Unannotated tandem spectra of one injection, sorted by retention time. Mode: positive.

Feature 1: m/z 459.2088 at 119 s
strong (>30%): 459.207 169.096
medium (5-30%): 152.070 457.163 170.082 177.056 441.208 272.103 413.179 110.022 297.124 288.038 457.242
weak (<5%): 441.173 153.070 195.065 457.208 414.176 145.026 187.109 287.072 258.096

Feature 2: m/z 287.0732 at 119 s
strong (>30%): 287.071
medium (5-30%): 212.057 207.062 157.040 269.070 153.052 217.082 274.068 265.107 254.008 265.066 157.101 179.024 190.983 264.030 269.122 236.025 268.197 151.033 214.083 254.044 260.052

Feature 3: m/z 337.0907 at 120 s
strong (>30%): 324.096 221.026 229.080 276.917 294.919 281.201 315.089 177.056 320.972 247.114 242.048 283.051 162.056 211.054 264.980 201.093 265.055 140.141 175.002
medium (5-30%): 131.082 122.028 224.018

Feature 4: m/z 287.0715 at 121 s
strong (>30%): 287.073
medium (5-30%): 239.080 133.097 159.118 207.055 107.083 81.035 267.045 191.022 150.086 266.004 169.082 85.023 121.061 226.949 229.075 134.997 265.060 154.042 160.990 189.093 194.117

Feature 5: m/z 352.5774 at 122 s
strong (>30%): 332.062 281.048
medium (5-30%): 195.062 230.036 287.048 272.039 323.055 231.043 245.041 251.030 236.037 220.994 303.081 233.066 224.028 215.021 290.031 209.028 258.781 261.038 280.993 321.094

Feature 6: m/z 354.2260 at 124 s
strong (>30%): 130.084 354.227
medium (5-30%): 321.056 207.061 332.061 127.034 323.091 249.019 255.046 164.048 249.054 317.089 124.073 188.029 133.088 137.060 139.012 139.114 215.022 210.013 203.024 274.028

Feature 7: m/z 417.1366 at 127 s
strong (>30%): 245.100 127.038 227.088 145.047
medium (5-30%): 83.047 415.155 146.052 85.026 101.057 305.089 209.076 373.083 145.032 187.057 207.080 223.127 87.042 278.138 131.087 156.058 259.094 82.877

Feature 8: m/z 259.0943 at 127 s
strong (>30%): 259.093
medium (5-30%): 229.055 252.951 213.049 230.055 161.050 217.072 227.070 205.037 215.065 195.014 218.008 201.085 155.004 225.054
weak (<5%): 95.085 171.081 199.073 236.947 115.037 149.097 202.973

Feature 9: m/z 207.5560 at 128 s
strong (>30%): 196.049
medium (5-30%): 205.054 177.005 191.023 98.973 162.051 184.969 158.995 195.014 143.998 163.111 170.991
weak (<5%): 144.042 189.126 162.993 134.997 135.100 190.033 196.012 175.040 186.961 134.035

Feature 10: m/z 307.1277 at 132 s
strong (>30%): 307.126
medium (5-30%): 177.004 237.027 286.078 305.129 244.040 290.077 243.108 247.103 287.124 193.913 271.097 175.046 265.109 268.043 269.077 145.045 228.025 230.033 284.090 207.148 289.127

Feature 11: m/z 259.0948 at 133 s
strong (>30%): 259.094
medium (5-30%): 229.049 252.960 201.051 236.084 217.044 231.066
weak (<5%): 205.049 217.086 151.037 194.903 149.054 156.038 239.078 165.006 174.961 203.028 217.072 133.032 230.930 227.064 175.075

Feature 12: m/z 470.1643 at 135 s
strong (>30%): 222.110
medium (5-30%): 177.053 470.166 467.153 223.112 145.024 207.133
weak (<5%): 91.055 327.065 388.143 223.035 231.046 289.052 112.074 175.029 204.088 111.117 188.047 452.172 91.040 158.084 207.065

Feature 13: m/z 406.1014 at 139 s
strong (>30%): 406.104
medium (5-30%): 395.058 219.014 85.025 145.046 377.052 177.053 359.042 303.073 298.008 333.061 327.006 341.029 331.082 367.103 228.026 173.023 332.060 344.026 195.075 304.087 158.081

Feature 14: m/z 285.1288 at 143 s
strong (>30%): 285.128
medium (5-30%): 273.081 206.072 263.070 274.098 127.039 262.948 174.965 189.006 191.029 267.154 193.122 195.054 264.070 145.981 254.041 264.261
weak (<5%): 197.030 238.121 280.118 135.076 165.045

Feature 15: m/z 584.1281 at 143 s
strong (>30%): 584.128 455.095 405.048 313.068 387.036
medium (5-30%): 433.112 489.072 369.030 437.085 351.014 283.061 417.047 399.039 565.153 314.072 415.094 381.027 337.068 406.046 458.087 388.044 377.052

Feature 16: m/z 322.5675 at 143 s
strong (>30%): 320.064 311.059
medium (5-30%): 158.993 254.048 313.067 283.060 260.043 236.032 271.055 246.050 320.014 231.089 302.050 160.077 295.063 273.163 260.974 267.067 146.997 228.038 245.033 218.038

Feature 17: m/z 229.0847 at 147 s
strong (>30%): 229.083
medium (5-30%): 214.062 127.037 213.049 138.998 159.045 146.103
weak (<5%): 175.035 204.970 123.112 173.074 187.039 157.108 162.034 211.077 98.983 171.088 181.091 189.010 145.044 212.135 81.062

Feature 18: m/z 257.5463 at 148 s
strong (>30%): 229.051 234.939 177.053 219.019 189.051 188.922 254.045 171.115 236.037 207.104 178.011 246.114 209.139 231.068 235.093 244.999 239.018 243.110 237.027 238.028
medium (5-30%): 111.042 192.006

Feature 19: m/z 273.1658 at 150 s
strong (>30%): 273.167 176.069
medium (5-30%): 261.066 197.000 229.076 257.971 234.952 250.048 260.080 95.090 129.087 226.087 164.036 263.012 91.042 254.062 271.156 183.028 158.997 237.039 208.070 179.024

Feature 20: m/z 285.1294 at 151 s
strong (>30%): 285.128
medium (5-30%): 242.081 154.968 257.070
weak (<5%): 121.007 127.040 159.061 276.025 173.141 273.084 247.016 274.112 226.118 227.093 251.078 218.094 242.119 263.065 177.003 239.064 139.112 152.059

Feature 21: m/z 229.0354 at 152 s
strong (>30%): 229.037 127.034 175.034 133.101 160.983 215.019 109.031 214.061 97.028 213.041 199.019 187.045 219.007 130.999 111.109 140.990 109.013 155.042 177.002 198.096 212.989 130.081

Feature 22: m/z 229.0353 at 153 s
strong (>30%): 229.036 187.035 127.037 175.038 214.062 97.028 135.023 98.974 109.024 186.961 213.048 212.982 156.022
medium (5-30%): 145.046 177.970 191.004 221.002 161.997 177.002 116.055 194.966 105.071

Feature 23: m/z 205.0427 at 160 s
strong (>30%): 205.044
medium (5-30%): 179.040 159.002 177.006 105.068 191.025 195.020 141.038 107.088 128.982 171.034 160.972 117.066 191.814 173.072 136.065 202.982 115.983 181.005 193.050 131.071
weak (<5%): 173.030

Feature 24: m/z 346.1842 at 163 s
strong (>30%): 169.083 151.074 207.134 225.147 346.185
medium (5-30%): 161.132 179.143 242.179 170.084 123.077 125.058 133.066 105.067 93.067 161.091 121.099 122.046 273.094 295.115 226.156 299.108 138.087

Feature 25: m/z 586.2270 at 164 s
strong (>30%): 380.168 586.231 207.064
medium (5-30%): 218.116 175.035 381.173 274.064 119.049 200.106 271.060 583.212 176.043 583.258 177.054 441.112 584.239 270.129 435.137 402.207 583.346 525.237
weak (<5%): 174.092

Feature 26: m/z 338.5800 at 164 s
strong (>30%): 271.058
medium (5-30%): 279.105 283.090 312.305 84.045 295.054 272.076 307.072 219.010 315.068 177.011 201.010 221.022 307.138 318.063 167.102 93.071 201.963 252.030 259.243 260.045 287.096

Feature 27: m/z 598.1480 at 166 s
strong (>30%): 271.062 579.169
medium (5-30%): 435.123 433.109 303.096 595.238 596.276 595.168 596.143 596.335 121.099 434.112 345.038 598.152 303.043 338.116 293.041 595.292 272.068 273.061 301.080 337.105

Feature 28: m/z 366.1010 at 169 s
strong (>30%): 343.085 334.080 325.075 303.083
medium (5-30%): 153.017 177.051 301.069 219.016 237.026 344.088 203.020 178.056 179.030 304.084 359.046 333.072 259.044 143.000 355.098 201.005 335.084 161.012

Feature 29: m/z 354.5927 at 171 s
strong (>30%): 343.084 325.076 334.082 303.085
medium (5-30%): 153.015 85.029 177.054 195.016 301.067 219.014 158.993 334.321 334.838 129.054 302.071 283.077 271.046 176.986 343.039 345.058 348.023 179.022

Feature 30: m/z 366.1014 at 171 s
strong (>30%): 343.086 325.075 334.078 303.086 153.017
medium (5-30%): 207.066 177.052 304.088 301.068 237.028 85.027 203.021 359.042 201.009 142.999 175.037 129.054 344.086 219.016 286.038
weak (<5%): 170.995 326.073

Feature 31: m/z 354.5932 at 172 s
strong (>30%): 301.071 343.083 303.086 325.074 334.083
medium (5-30%): 286.050 203.024 153.018 219.017 233.031 302.071 333.150 185.008 297.160 294.921 305.103 267.095 216.044 116.986 115.077 300.050 237.010

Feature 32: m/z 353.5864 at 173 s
strong (>30%): 301.070 333.072 302.067
medium (5-30%): 286.050 177.049 333.230 334.078 237.032 262.012 202.977 343.086 149.128 83.049 129.007 203.027 287.040 243.041 131.084 191.021 215.080 235.019 325.153

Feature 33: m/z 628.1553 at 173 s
strong (>30%): 301.069
medium (5-30%): 628.155 393.049 375.037 302.072 609.182 463.123 286.043 303.082 341.267 610.180 305.243 359.277 357.021 360.015 475.100 378.030
weak (<5%): 323.052 258.054 464.128 304.085 377.052

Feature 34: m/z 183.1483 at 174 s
strong (>30%): 183.147 156.137
medium (5-30%): 159.966 76.948 125.032 142.081
weak (<5%): 177.980 142.983 115.047 160.969 176.977 97.970 113.960 174.986 141.961 157.967 141.072 96.957 164.041 127.013

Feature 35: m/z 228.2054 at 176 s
strong (>30%): 228.205 183.148
medium (5-30%): 204.962 214.062 156.135 215.074 195.015 201.052 74.928 175.036 208.116 202.096 159.038 187.080 217.043 127.076 146.996 184.153 158.993 198.986 207.037 170.058

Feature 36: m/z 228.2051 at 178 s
strong (>30%): 175.037 213.056 183.150 93.111 173.103 201.049 187.036 219.095 214.061 187.077 197.063 131.044 207.049 185.926 163.030 119.949 186.957 181.948 211.063 113.060 159.041 165.075

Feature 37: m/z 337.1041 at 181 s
strong (>30%): 337.105
medium (5-30%): 177.053 243.060 271.077 87.044 154.051 257.078 287.054 123.113 207.079 319.107 120.079 327.043 247.111 257.194 305.074 175.035 259.047 149.054 321.119
weak (<5%): 183.063 205.036

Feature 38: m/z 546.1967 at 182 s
strong (>30%): 298.143 546.193 177.057
medium (5-30%): 147.047 152.112 544.312 400.159 544.242 544.165 331.134 242.085 121.064 245.086 543.301 221.102 259.103 269.128 287.112 356.167 502.199 293.149 127.038

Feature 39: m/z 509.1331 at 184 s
strong (>30%): 509.129 207.065 165.089 175.036
medium (5-30%): 177.048 494.175 377.060 369.127 395.057 506.175 495.171 359.040 503.090 257.208 401.056 119.047 176.048 263.101 191.081 245.120 396.058 162.053

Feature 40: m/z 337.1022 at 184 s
strong (>30%): 177.053 219.018 116.987 312.930 335.223 274.053 85.024 223.096 295.105 130.950 293.114 299.122 203.107 317.091 137.129 150.066 282.062 317.014 335.052 320.175 190.073 83.087

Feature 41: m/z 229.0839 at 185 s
strong (>30%): 229.083
medium (5-30%): 175.039 155.090 187.077 201.049 165.068 212.025 213.053 176.039 135.084 144.980 209.968
weak (<5%): 201.071 214.059 129.072 188.041 118.942 112.991 185.029 204.960 158.995 180.028

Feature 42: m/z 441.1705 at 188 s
strong (>30%): 441.174
medium (5-30%): 439.232 397.192 207.059 398.178 439.163 356.848 303.118 159.113 355.163 438.660 85.027 92.111 207.136 138.089 208.068 176.054 424.787 334.107 366.131 244.991 341.095

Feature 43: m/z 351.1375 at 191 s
strong (>30%): 247.129 351.141
medium (5-30%): 126.999 349.174 191.060 147.048 228.055 319.112 349.143 119.053 99.044 130.046 187.073 239.027 314.118 248.131 315.223 121.098 288.159 316.065 117.034 249.136

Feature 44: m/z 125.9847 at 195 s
strong (>30%): 84.959
medium (5-30%): 102.969

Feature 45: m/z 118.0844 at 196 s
strong (>30%): 118.084
medium (5-30%): 78.986 106.017

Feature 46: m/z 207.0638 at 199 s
strong (>30%): 207.063
medium (5-30%): 175.035 119.047 143.997 184.970 84.960 143.145 85.964 177.049 91.051 167.011 105.088 143.974 181.120 174.984 204.078 145.051 125.987 90.959 161.961 162.157 147.043

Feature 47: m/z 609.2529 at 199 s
strong (>30%): 207.064
medium (5-30%): 175.039 369.118 208.068 301.069 147.043 351.106
weak (<5%): 179.070 119.049 302.071 291.262 303.088 606.200 176.042 287.046 326.274 323.255 194.105 133.102 255.029 353.114 405.072

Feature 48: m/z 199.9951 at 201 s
strong (>30%): 199.995 158.000 175.972
medium (5-30%): 176.014 181.983 176.970 185.042 181.054 97.010 116.974 194.989 198.090 190.056 150.956 138.963 174.969 183.015 140.964 197.996

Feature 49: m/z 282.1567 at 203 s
strong (>30%): 282.156 219.015 264.148
medium (5-30%): 273.160 266.144 190.970 195.142 138.981 197.925 193.946 241.063 173.097 210.070 246.143 248.134 267.101 98.974 133.100 186.124 191.022 201.073 210.981

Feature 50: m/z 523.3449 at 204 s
strong (>30%): 307.263 325.272 289.251 327.288 507.512 123.113 521.169 308.269 177.055 498.494 153.127 137.131 305.242 480.236 323.248 393.138
medium (5-30%): 138.138 139.111 309.285 368.122 479.227 127.036

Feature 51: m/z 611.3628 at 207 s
strong (>30%): 327.288 309.278 345.297
medium (5-30%): 291.268 137.131 307.263 303.083 207.061 325.272 273.259 328.289 292.267 165.126 155.143 575.333 279.272 135.116 85.025 301.074 609.252 153.129 369.120

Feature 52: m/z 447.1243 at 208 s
strong (>30%): 447.123
medium (5-30%): 243.081 243.110 374.095 314.137 377.047 197.068 85.027 83.086 137.060 173.061 315.139 190.002 161.135 305.216 367.660 419.065 383.095 215.105 218.996 267.162 444.935

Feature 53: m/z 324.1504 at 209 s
strong (>30%): 315.146 306.146 324.153 300.137
medium (5-30%): 302.155 109.098 305.134 316.157 282.086 219.018 237.028 116.980 230.052 281.020 261.084 215.180 140.991 293.730 123.123 161.020 248.131 204.068

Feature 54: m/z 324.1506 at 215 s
strong (>30%): 315.145 324.150 300.140 306.138
medium (5-30%): 314.136 199.113 147.115 85.026 145.099 239.072 158.995 98.973 244.996 143.075 182.995 305.126 109.100 121.098 315.100 79.059 199.078 257.818

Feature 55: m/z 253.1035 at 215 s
strong (>30%): 253.100 123.040
medium (5-30%): 165.083 194.951 226.152 234.939 139.074 185.025 225.105 107.087 246.964 180.071 115.035 197.082 137.054 179.070

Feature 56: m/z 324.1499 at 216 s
strong (>30%): 315.145 300.140 316.150
medium (5-30%): 293.157 177.008 306.148 281.077 314.139 297.131 199.113 173.079 292.139 109.098 301.139 208.120 282.093 219.015 306.093 181.116 135.113 253.117 254.135

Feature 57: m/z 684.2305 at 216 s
strong (>30%): 134.059 684.226
medium (5-30%): 296.109 135.062 318.093 152.074
weak (<5%): 376.671 681.357 207.065 559.701 451.720 647.302 105.038 296.328 187.112 681.237 682.652 214.085 127.038 297.106 371.402 220.214

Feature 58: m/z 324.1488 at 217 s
strong (>30%): 315.148 306.136 316.155 314.140
medium (5-30%): 242.122 81.068 200.124 292.140 293.148 302.093 315.098 95.085 316.657 135.087 180.048 255.088 292.112 238.038 163.072 219.033 271.092 314.074

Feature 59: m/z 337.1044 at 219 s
strong (>30%): 337.103
medium (5-30%): 294.914 335.129 335.058 317.123 207.030 247.106 122.110 208.062 224.110 236.027 115.108 304.143 179.018 191.112 313.057 324.081 127.034 202.986 259.103 308.911 312.934

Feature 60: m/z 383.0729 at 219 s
strong (>30%): 105.032
medium (5-30%): 377.198 174.076 278.178 167.127 192.908 372.144 121.097 364.185 207.043 297.111 306.143 294.117 345.078 357.142 258.159 270.161 313.911 372.114 383.077 226.121 325.054

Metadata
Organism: Citrus sinensis
Acquired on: maXis 4G
Preparation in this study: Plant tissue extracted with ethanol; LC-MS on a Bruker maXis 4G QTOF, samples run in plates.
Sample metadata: genotype: rootstock: Cleopatra Mandarin; hlb disease rating: 3.5; material: Leaf; strain: Temple
Project: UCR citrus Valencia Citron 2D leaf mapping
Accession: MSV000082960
